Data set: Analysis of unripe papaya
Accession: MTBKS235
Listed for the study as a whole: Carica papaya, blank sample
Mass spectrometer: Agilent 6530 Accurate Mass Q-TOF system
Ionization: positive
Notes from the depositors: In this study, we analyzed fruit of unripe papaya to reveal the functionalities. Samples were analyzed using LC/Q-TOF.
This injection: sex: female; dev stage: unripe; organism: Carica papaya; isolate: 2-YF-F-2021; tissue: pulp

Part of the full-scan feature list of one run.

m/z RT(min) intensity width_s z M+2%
111.009 20.84 2.0e3 15 - -
168.050 20.85 2.8e3 38 - -
97.969 20.86 1.6e3 91 - -
223.988 20.87 1.9e3 11 - -
342.263 20.89 3.1e3 5 - -
142.999 20.94 1.9e3 2 - -
127.023 20.94 4.2e3 17 - -
182.972 20.94 1.4e3 5 - -
182.968 20.95 1.4e3 4 - -
112.007 20.96 1.9e3 25 - -
161.094 20.97 1.9e3 5 - -
223.986 20.97 1.9e3 3 - -
122.963 20.99 1.7e3 17 - -
223.988 21.04 2.1e3 5 - -
111.008 21.04 1.6e3 2 - -
187.224 21.04 2.8e3 7 - -
182.970 21.05 1.4e3 2 - -
107.070 21.10 1.7e3 10 - -
149.953 21.16 1.5e3 26 - -
122.964 21.17 1.5e3 19 - -
171.146 21.28 1.8e3 4 - -
107.071 21.29 1.6e3 41 - -
158.967 21.36 1.7e3 4 - -
84.960 21.38 3.3e3 91 - -
112.007 21.40 1.9e3 20 - -
158.966 21.41 1.8e3 11 - -
168.050 21.42 3.2e3 34 1 -
111.010 21.42 1.9e3 8 - -
127.024 21.47 4.7e3 240 - -
375.060 21.49 1.7e3 3 - -
373.062 21.51 2.4e3 5 - -
375.057 21.51 1.7e3 4 - -
111.009 21.58 1.9e3 7 - -
112.005 21.58 1.9e3 2 - -
163.074 21.58 1.8e3 8 - -
125.987 21.60 3.6e3 23 - -
223.989 21.60 2.1e3 38 - -
112.007 21.60 1.5e3 2 - -
182.970 21.62 1.4e3 4 - -
128.022 21.66 1.5e3 3 - -
230.172 21.66 1.6e3 1 - -
158.966 21.68 2.1e3 13 - -
198.940 21.69 1.4e3 5 - -
143.001 21.70 2.2e3 16 - -
200.164 21.72 1.6e3 4 - -
149.952 21.73 1.6e3 33 - -
158.969 21.77 1.7e3 4 - -
112.007 21.80 1.8e3 14 - -
922.010 21.80 1.5e3 6 - -
223.988 21.81 1.8e3 8 - -
163.075 21.84 1.5e3 9 - -
112.009 21.87 1.6e3 3 - -
125.987 21.87 3.6e3 28 - -
223.987 21.87 1.8e3 2 - -
151.035 21.89 4.7e3 17 - -
223.990 21.90 1.8e3 6 - -
143.001 21.90 2.0e3 29 - -
122.964 21.91 1.5e3 53 - -
239.128 21.92 1.5e3 14 - -
216.197 21.94 2.5e3 4 - -
163.132 21.98 4.8e3 25 - -
111.009 22.00 1.6e3 3 - -
189.203 22.01 1.5e3 4 - -
111.011 22.05 2.3e3 25 - -
175.098 22.06 5.0e3 8 - -
115.075 22.07 1.6e3 9 - -
112.006 22.07 1.9e3 9 - -
175.094 22.08 4.7e3 2 1 -
107.071 22.09 1.5e3 11 - -
158.969 22.09 1.7e3 4 - -
239.132 22.09 1.5e3 2 - -
141.957 22.10 4.8e3 2 1 -
111.045 22.10 2.6e3 3 - -
84.958 22.10 2.4e3 3 - -
143.070 22.11 4.4e3 12 - -
111.044 22.12 2.7e3 4 - -
171.148 22.12 1.4e3 30 - -
163.131 22.24 4.6e3 2 - -
151.035 22.25 4.9e3 12 - -
239.128 22.25 1.6e3 4 - -
143.069 22.26 1.6e3 9 - -
233.173 22.28 1.7e3 4 - -
182.970 22.28 1.6e3 9 - -
143.001 22.29 2.2e3 12 - -
84.960 22.31 3.1e3 56 - -
151.035 22.32 4.7e3 13 - -
163.075 22.32 1.8e3 24 - -
158.967 22.36 1.7e3 17 - -
223.989 22.42 2.0e3 20 - -
922.010 22.44 3.8e3 10 - -
246.242 22.44 1.4e3 3 - -
97.970 22.46 1.5e3 25 - -
125.987 22.47 3.7e3 55 - -
128.026 22.48 1.4e3 13 - -
163.076 22.48 1.6e3 9 - -
127.026 22.49 3.6e3 3 - -
158.967 22.50 1.7e3 13 - -
182.968 22.51 1.4e3 3 - -
163.132 22.55 4.6e3 21 - -
111.011 22.55 2.0e3 9 - -
239.129 22.58 1.8e3 14 - -
182.968 22.59 1.7e3 2 - -
111.009 22.60 1.5e3 4 - -
223.990 22.60 2.1e3 2 - -
223.987 22.65 1.9e3 1 - -
158.970 22.67 1.5e3 1 - -
219.173 22.67 1.5e3 5 - -
198.941 22.68 1.5e3 4 - -
158.965 22.68 1.4e3 2 - -
239.131 22.69 1.9e3 12 - -
112.007 22.70 2.4e3 43 - -
168.050 22.72 2.9e3 27 - -
223.989 22.75 1.9e3 7 - -
163.074 22.76 1.6e3 6 - -
922.010 22.81 3.7e3 7 - -
107.071 22.82 1.5e3 25 - -
223.989 22.82 2.2e3 33 - -
239.128 22.84 1.9e3 7 - -
158.967 22.84 1.8e3 9 - -
182.969 22.87 1.4e3 3 - -
111.010 22.89 2.0e3 14 - -
245.193 22.89 1.4e3 6 - -
245.190 22.90 1.8e3 1 - -
143.001 22.95 2.3e3 38 - -
158.970 22.96 1.5e3 1 - -
348.275 22.97 1.8e3 2 - -
111.010 23.00 1.6e3 10 - -
223.987 23.02 1.7e3 3 - -
348.272 23.03 1.6e3 5 1 -
219.173 23.07 2.5e3 4 - -
112.006 23.09 2.2e3 24 - -
111.013 23.09 1.7e3 1 - -
111.010 23.12 1.5e3 5 - -
922.010 23.14 4.6e3 6 1 -
121.051 23.14 1.7e3 5 - -
191.164 23.14 1.8e3 8 - -
158.969 23.14 1.4e3 7 - -
168.050 23.19 2.3e3 4 - -
84.962 23.21 2.8e3 1 - -
182.969 23.24 1.8e3 8 - -
168.051 23.27 2.9e3 6 - -
127.025 23.31 3.7e3 2 - -
143.001 23.33 2.4e3 21 - -
214.179 23.34 3.0e3 15 - -
112.009 23.34 1.7e3 5 - -
115.076 23.37 1.4e3 7 - -
158.966 23.41 1.7e3 4 - -
168.050 23.42 2.9e3 26 - -
239.128 23.42 2.9e3 11 - -
223.987 23.43 2.0e3 6 - -
103.956 23.46 1.4e3 18 - -
182.971 23.46 1.4e3 4 - -
239.132 23.47 2.3e3 1 - -
192.167 23.47 1.7e3 2 - -
173.153 23.47 1.5e3 4 - -
223.986 23.48 1.7e3 3 - -
158.968 23.48 1.6e3 6 - -
115.112 23.48 4.4e3 5 - -
192.168 23.51 1.8e3 3 - -
112.007 23.53 2.1e3 49 - -
164.079 23.55 1.8e3 6 - -
261.111 23.56 5.0e3 5 - -
922.010 23.58 1.4e3 5 - -
141.958 23.60 5.1e3 89 - -
221.073 23.61 1.5e3 3 - -
125.986 23.62 3.9e3 111 - -
223.986 23.62 1.6e3 3 - -
223.989 23.64 1.9e3 2 - -
221.075 23.66 2.4e3 7 - -
221.072 23.70 2.2e3 4 - -
239.132 23.70 3.8e3 1 - -
182.972 23.70 1.4e3 8 - -
115.075 23.71 5.3e3 6 - -
191.162 23.71 1.4e3 3 - -
221.136 23.72 4.0e3 4 1 -
299.180 23.72 2.0e3 3 - -
239.127 23.74 4.7e3 3 - -
182.970 23.74 1.5e3 5 - -
151.035 23.75 5.2e3 150 - -
163.036 23.76 2.6e3 6 - -
168.049 23.79 2.9e3 54 - -
182.969 23.90 1.5e3 5 - -
256.153 23.90 1.4e3 3 - -
308.205 23.92 4.8e3 6 - -
239.250 23.92 2.0e3 4 - -
291.179 23.93 2.8e3 5 - -
241.132 23.93 1.4e3 5 - -
191.163 23.94 1.7e3 10 - -
256.156 23.94 1.6e3 2 - -
256.153 23.95 1.4e3 3 - -
107.071 23.97 1.5e3 16 - -
182.967 23.98 1.4e3 2 - -
112.005 24.01 1.5e3 3 - -
262.112 24.03 4.0e3 14 - -
270.169 24.03 3.9e3 15 - -
239.250 24.03 2.3e3 8 - -
122.963 24.07 1.5e3 23 - -
158.968 24.17 1.7e3 7 - -
343.294 24.18 2.2e3 5 1 -
112.007 24.18 1.9e3 52 - -
